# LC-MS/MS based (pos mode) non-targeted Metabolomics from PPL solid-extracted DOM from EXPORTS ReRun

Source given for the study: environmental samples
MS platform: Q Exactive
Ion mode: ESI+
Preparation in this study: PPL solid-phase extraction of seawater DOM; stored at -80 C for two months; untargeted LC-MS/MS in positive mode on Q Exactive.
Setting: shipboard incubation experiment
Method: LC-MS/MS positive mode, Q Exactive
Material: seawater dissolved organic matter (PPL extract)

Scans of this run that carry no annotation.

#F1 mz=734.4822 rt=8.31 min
above 50% of base peak	74.0971
15-50%	185.1591 / 183.1623
4-15%	224.2359 / 147.1860

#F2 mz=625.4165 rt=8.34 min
above 50% of base peak	74.0970
15-50%	220.2486 / 185.1595 / 183.1627
4-15%	482.4624 / 439.1683 / 431.8485 / 400.3238 / 371.0198 / 303.3344 / 147.1855 / 95.0342 / 79.0962

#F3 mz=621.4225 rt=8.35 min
above 50% of base peak	74.0970
15-50%	183.1623
4-15%	621.4136 / 185.1593 / 147.1855

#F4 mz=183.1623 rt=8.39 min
above 50% of base peak	131.9745 / 113.9640 / 74.0971
15-50%	159.9693 / 155.9748 / 141.9588 / 72.9378 / 56.9429
4-15%	177.9566 / 154.9902 / 148.9766 / 132.9588 / 102.9482 / 98.9843 / 97.9692 / 90.9482 / 81.0704 / 57.0707

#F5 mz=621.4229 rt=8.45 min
above 50% of base peak	183.1622 / 74.0970
4-15%	621.4141 / 185.1594 / 147.1855

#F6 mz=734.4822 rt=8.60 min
above 50% of base peak	183.1623 / 74.0970
15-50%	185.1595
4-15%	147.1850

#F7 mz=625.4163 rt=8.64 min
above 50% of base peak	74.0970
15-50%	185.1599 / 183.1623
4-15%	448.5087 / 283.2411 / 222.8031 / 147.1857 / 124.0402

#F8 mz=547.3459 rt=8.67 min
above 50% of base peak	547.3458
15-50%	74.0969
4-15%	303.3152 / 179.9996 / 87.9217 / 78.9379 / 54.0079

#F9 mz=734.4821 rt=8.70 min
above 50% of base peak	74.0970
15-50%	185.1594 / 183.1624
4-15%	221.2050 / 147.1857 / 75.1002 / 57.0704

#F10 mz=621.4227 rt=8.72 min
above 50% of base peak	183.1622 / 74.0970
4-15%	185.1591 / 147.1857

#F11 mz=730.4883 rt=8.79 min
above 50% of base peak	183.1623 / 74.0970
15-50%	185.1593
4-15%	292.2285 / 147.1854

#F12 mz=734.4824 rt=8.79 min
above 50% of base peak	183.1624 / 74.0970
15-50%	185.1592
4-15%	478.2154 / 147.1857

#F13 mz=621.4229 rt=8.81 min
above 50% of base peak	74.0971
15-50%	183.1623
4-15%	185.1594 / 147.1857

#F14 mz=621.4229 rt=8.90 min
above 50% of base peak	183.1623 / 74.0970
4-15%	185.1593 / 147.1857

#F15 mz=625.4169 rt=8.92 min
above 50% of base peak	74.0970
15-50%	185.1592 / 183.1618
4-15%	313.3420 / 191.8334 / 147.1853

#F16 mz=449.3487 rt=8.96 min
above 50% of base peak	376.2592 / 74.0970
4-15%	302.1859 / 57.0706

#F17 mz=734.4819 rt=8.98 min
above 50% of base peak	185.1594 / 74.0970
15-50%	183.1620
4-15%	147.1857

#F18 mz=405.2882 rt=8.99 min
above 50% of base peak	74.0971
4-15%	303.3363 / 205.8600 / 147.1859 / 56.0830

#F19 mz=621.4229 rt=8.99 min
above 50% of base peak	183.1623 / 74.0971
4-15%	185.1593 / 147.1855

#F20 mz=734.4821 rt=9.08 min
above 50% of base peak	74.0970
15-50%	185.1593 / 183.1623
4-15%	147.1854

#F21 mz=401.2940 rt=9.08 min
above 50% of base peak	74.0970
15-50%	217.0108
4-15%	183.1624

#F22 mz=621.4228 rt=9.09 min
above 50% of base peak	183.1623 / 74.0971
4-15%	185.1592 / 147.1856

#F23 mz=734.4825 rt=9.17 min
above 50% of base peak	183.1623 / 74.0970
15-50%	185.1593
4-15%	147.1855

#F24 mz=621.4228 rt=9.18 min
above 50% of base peak	74.0970
15-50%	183.1624
4-15%	185.1594 / 147.1859

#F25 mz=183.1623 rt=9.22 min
above 50% of base peak	113.9640 / 74.0971
15-50%	159.9692 / 141.9587 / 131.9745 / 105.0339 / 72.9378
4-15%	177.9557 / 155.9749 / 154.9904 / 148.9771 / 137.0021 / 118.9919 / 102.9485 / 98.9847 / 97.9694 / 95.0860 / 90.9481 / 57.0706 / 56.9429

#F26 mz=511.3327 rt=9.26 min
above 50% of base peak	511.3324
15-50%	292.1575 / 219.1741
4-15%	264.1625 / 249.1393 / 203.1427 / 74.0971
below 4%	303.3410 / 151.8978

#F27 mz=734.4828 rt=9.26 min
above 50% of base peak	183.1622 / 74.0971
15-50%	185.1594
4-15%	147.1856 / 75.1003 / 57.0707

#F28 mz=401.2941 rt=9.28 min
above 50% of base peak	74.0970
15-50%	217.0092
4-15%	343.1313 / 303.3247 / 183.1617 / 147.1854

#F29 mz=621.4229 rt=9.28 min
above 50% of base peak	183.1623 / 74.0971
4-15%	185.1593 / 147.1858

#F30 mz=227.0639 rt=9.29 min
above 50% of base peak	227.0640
4-15%	124.0218 / 107.0856 / 95.0856 / 69.0703
below 4%	199.1127 / 185.0969 / 155.0853 / 149.1326 / 121.1013 / 109.1014 / 94.0967 / 83.0498 / 81.0704

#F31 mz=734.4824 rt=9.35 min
above 50% of base peak	74.0970
15-50%	185.1596 / 183.1623
4-15%	147.1855 / 59.0498

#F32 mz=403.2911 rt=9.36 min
above 50% of base peak	74.0970
4-15%	398.1840 / 375.1692 / 284.2661 / 283.2621 / 183.1628 / 57.0706

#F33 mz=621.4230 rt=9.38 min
above 50% of base peak	183.1623 / 74.0971
4-15%	185.1593 / 147.1861

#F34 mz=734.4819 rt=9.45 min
above 50% of base peak	185.1594 / 183.1626 / 74.0970
4-15%	553.5270 / 294.2255 / 224.2799 / 147.1851

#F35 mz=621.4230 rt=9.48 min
above 50% of base peak	74.0970
15-50%	183.1621
4-15%	185.1593 / 147.1858

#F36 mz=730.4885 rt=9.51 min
above 50% of base peak	183.1622 / 74.0970
15-50%	185.1591
4-15%	292.2281 / 147.1857

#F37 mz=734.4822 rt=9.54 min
above 50% of base peak	74.0970
15-50%	185.1594 / 183.1627
4-15%	147.1852

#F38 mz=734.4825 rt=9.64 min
above 50% of base peak	185.1595 / 74.0970
15-50%	183.1623
4-15%	294.2279 / 221.0142 / 147.1859

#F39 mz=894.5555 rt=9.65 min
above 50% of base peak	183.1626 / 74.0970
15-50%	403.2922 / 185.1592 / 147.1860
4-15%	401.2963 / 342.9251 / 330.3758 / 321.7361 / 303.3321 / 218.2035 / 146.9022 / 81.0921

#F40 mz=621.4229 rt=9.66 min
above 50% of base peak	183.1622 / 74.0970
4-15%	621.4166 / 185.1593 / 147.1856

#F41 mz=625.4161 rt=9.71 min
above 50% of base peak	74.0970
15-50%	218.9861 / 185.1591 / 183.1613
4-15%	512.1423 / 350.7836 / 303.3347 / 147.1855 / 92.0024

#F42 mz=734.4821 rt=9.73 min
above 50% of base peak	74.0970
15-50%	185.1592 / 183.1621
4-15%	218.8594 / 218.8346 / 147.1850

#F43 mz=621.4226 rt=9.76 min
above 50% of base peak	183.1623 / 74.0970
4-15%	222.0811 / 185.1596 / 147.1853

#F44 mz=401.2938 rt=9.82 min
above 50% of base peak	74.0970
15-50%	343.1319
4-15%	183.1631 / 80.9484

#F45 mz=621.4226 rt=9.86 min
above 50% of base peak	74.0970
15-50%	621.4182 / 183.1622
4-15%	185.1591 / 147.1855

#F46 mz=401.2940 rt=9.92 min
above 50% of base peak	74.0970
15-50%	343.1320
4-15%	183.1620 / 147.1857 / 80.9481 / 57.0705

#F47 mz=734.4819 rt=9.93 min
above 50% of base peak	183.1620 / 74.0970
15-50%	218.9890 / 185.1591
4-15%	672.6127 / 303.3135 / 147.1856 / 105.8560

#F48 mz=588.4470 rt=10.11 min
above 50% of base peak	74.0970
4-15%	220.0385 / 57.0705

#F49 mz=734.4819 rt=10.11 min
above 50% of base peak	74.0970
15-50%	185.1593 / 183.1623
4-15%	221.7522 / 147.1854

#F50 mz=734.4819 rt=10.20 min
above 50% of base peak	183.1623 / 74.0970
15-50%	185.1594
4-15%	221.9328 / 221.9088 / 147.1851 / 80.9482

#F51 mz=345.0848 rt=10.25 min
above 50% of base peak	345.0850
15-50%	265.1579
4-15%	303.3244 / 237.1268 / 223.1480 / 223.1110
below 4%	165.0188 / 57.0707
